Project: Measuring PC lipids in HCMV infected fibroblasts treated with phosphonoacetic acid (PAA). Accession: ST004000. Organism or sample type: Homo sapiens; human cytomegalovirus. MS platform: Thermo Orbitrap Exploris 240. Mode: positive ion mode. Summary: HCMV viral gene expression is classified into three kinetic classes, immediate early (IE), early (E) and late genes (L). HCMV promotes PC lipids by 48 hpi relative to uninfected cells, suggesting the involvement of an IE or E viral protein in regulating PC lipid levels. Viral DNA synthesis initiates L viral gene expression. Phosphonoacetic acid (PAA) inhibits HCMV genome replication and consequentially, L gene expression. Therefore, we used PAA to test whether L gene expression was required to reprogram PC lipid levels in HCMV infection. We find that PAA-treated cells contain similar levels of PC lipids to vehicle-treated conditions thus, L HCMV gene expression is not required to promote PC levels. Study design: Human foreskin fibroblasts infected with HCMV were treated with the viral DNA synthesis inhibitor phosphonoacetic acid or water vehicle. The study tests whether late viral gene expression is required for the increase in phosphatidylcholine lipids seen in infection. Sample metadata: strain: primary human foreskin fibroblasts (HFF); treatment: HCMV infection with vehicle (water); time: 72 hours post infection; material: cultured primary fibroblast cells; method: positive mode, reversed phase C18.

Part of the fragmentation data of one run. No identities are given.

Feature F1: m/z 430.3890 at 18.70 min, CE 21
strong (>30%): 158.9641
medium (5-30%): 60.0808 64.9774 77.0940 79.9999 81.9389 160.8880 174.8203 311.2933 360.0270 430.3887

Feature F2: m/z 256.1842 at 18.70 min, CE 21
strong (>30%): 256.1841
weak (<5%): 125.1074 194.0093

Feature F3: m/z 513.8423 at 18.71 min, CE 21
strong (>30%): 149.0048 230.2641 260.1028 351.0066 408.7862 414.7666 471.7922

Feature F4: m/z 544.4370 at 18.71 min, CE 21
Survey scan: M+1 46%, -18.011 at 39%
strong (>30%): 58.9429 65.0168 116.8857 227.0833 285.7371 296.7231 417.6978

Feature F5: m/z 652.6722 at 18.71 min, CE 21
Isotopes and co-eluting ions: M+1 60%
strong (>30%): 88.1120 652.6711
medium (5-30%): 76.9432 254.1530 554.7270 565.5696 612.0441 645.5534

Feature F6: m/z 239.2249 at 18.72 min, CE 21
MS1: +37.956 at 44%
strong (>30%): 102.1277
medium (5-30%): 69.9262 89.0600 140.8585

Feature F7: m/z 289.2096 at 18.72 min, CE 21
strong (>30%): 88.1121
medium (5-30%): 57.9940 71.9845 72.9112

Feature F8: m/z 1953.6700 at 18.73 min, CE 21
strong (>30%): 169.4498 173.6525 199.5715 214.2984 403.7921 511.2187 556.6326 661.5803 667.2756 1448.6178

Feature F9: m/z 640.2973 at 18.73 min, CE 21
strong (>30%): 102.1277
medium (5-30%): 86.9364 87.9229 103.1312 135.9638 283.2617 527.5472

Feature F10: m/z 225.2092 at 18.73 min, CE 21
strong (>30%): 100.1121 102.1277
medium (5-30%): 68.0725 88.1121

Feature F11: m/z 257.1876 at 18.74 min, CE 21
strong (>30%): 257.1874
weak (<5%): 52.0806 195.0129 196.0053

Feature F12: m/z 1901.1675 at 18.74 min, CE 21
strong (>30%): 218.9773 231.4597 246.5228 266.1392 388.4643 440.3006 485.1421 625.0320 1014.9686

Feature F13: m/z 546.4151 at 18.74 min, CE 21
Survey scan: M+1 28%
strong (>30%): 156.1382 302.3142 462.1243

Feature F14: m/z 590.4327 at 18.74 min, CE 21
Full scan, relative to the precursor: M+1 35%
strong (>30%): 102.1276
medium (5-30%): 97.1217 100.9532 108.9251 590.4298

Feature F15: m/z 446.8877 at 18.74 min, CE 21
strong (>30%): 101.0791 107.1414 167.9947 174.9382 280.9719

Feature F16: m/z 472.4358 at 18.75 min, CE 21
strong (>30%): 51.8712 57.8323 62.4077 62.4346 64.3306 70.1661 100.6677 102.1277 103.7880 105.4258 110.2801 150.7153 170.7809 249.0761 315.7176

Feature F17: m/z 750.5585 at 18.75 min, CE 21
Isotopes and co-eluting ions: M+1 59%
strong (>30%): 88.1120 750.5583

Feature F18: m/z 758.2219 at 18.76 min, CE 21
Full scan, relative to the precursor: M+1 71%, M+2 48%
strong (>30%): 758.2212
medium (5-30%): 149.0449 221.0844 239.0948 281.0510 299.0612 341.0174 355.0693 359.0287 415.0367 429.0885 503.1074
weak (<5%): 225.0426 284.3495 368.7459 430.8690 461.4734 592.0228

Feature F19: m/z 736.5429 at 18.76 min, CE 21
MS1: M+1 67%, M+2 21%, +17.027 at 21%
strong (>30%): 736.5424
medium (5-30%): 551.3271 607.3898 663.4543
weak (<5%): 88.1121 91.0170 195.0596 223.2607 377.7367 379.8211 434.3249 495.2642

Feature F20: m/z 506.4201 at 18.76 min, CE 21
strong (>30%): 102.1278 116.1070 173.8243 321.6888 343.7959 489.4084

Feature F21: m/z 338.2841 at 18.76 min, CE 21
strong (>30%): 256.2633 338.2860
medium (5-30%): 303.3052 321.3149

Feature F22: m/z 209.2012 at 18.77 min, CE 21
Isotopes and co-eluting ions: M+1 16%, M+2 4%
strong (>30%): 209.2010
weak (<5%): 149.0232 167.0334

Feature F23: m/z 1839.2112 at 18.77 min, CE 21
strong (>30%): 167.8429 173.7226 739.7708 1543.9592

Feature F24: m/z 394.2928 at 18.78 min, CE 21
strong (>30%): 84.9458 122.9635 150.0270 209.1175 258.2294 356.0375 394.2967

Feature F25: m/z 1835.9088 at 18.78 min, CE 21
strong (>30%): 166.9653 270.3180 272.4946 624.4208 643.0654 678.0920 997.7599 1013.0226 1053.5873 1223.2845 1557.2891

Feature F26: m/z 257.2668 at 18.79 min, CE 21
strong (>30%): 257.2669
weak (<5%): 51.9552 80.9486 127.8280 195.0127 196.0055

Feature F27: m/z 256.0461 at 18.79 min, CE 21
strong (>30%): 194.0093 256.0461
medium (5-30%): 88.0758 125.1075

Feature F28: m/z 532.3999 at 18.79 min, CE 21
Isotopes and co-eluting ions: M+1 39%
strong (>30%): 142.1229
medium (5-30%): 60.9363 124.0316 494.0497

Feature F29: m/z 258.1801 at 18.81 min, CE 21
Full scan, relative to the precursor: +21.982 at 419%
strong (>30%): 258.1788
medium (5-30%): 196.0052
weak (<5%): 50.9046 81.0307 85.9486 113.1350 132.8320 153.0848 179.8664 225.2589

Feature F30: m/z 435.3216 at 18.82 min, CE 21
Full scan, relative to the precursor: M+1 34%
strong (>30%): 83.0401 165.9368 238.9816 249.0955 269.7979 358.7133 435.3258
medium (5-30%): 79.0777 244.8649

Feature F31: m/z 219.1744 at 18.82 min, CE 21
strong (>30%): 219.1742
weak (<5%): 73.0261 81.0723 84.8813 164.2151

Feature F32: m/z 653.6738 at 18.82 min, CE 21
strong (>30%): 88.1120 653.6741
medium (5-30%): 158.9639 162.8575 359.1848 427.8951 499.0261

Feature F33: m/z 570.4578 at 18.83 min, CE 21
strong (>30%): 133.0860 371.2284 570.4553
medium (5-30%): 129.0286 135.9923 234.8807 255.7178 261.1916 367.0046 440.1330 497.9154 501.0115

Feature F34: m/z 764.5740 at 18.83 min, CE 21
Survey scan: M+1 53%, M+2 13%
strong (>30%): 102.1277 764.5740

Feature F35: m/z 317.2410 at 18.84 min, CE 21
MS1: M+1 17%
strong (>30%): 102.1277
medium (5-30%): 262.1057 311.2316

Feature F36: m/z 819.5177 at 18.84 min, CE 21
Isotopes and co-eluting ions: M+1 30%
strong (>30%): 141.1417 156.1748 241.2141 276.7176 370.7092 483.3941 625.0120

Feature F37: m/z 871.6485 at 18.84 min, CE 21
strong (>30%): 209.2012
medium (5-30%): 205.2127 443.1416 449.0872 666.7886 871.6537

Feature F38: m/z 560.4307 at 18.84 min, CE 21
strong (>30%): 79.0107 81.9199 170.1541 287.9122 491.1564 535.7344

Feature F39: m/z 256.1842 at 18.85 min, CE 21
strong (>30%): 256.1841
weak (<5%): 125.1073 194.0094

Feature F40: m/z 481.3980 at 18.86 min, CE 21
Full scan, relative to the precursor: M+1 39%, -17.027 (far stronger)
strong (>30%): 283.1755 363.7892 381.8011 422.8394
medium (5-30%): 116.0066 133.0862 149.9000 158.9641 252.9746 318.7931 465.3795
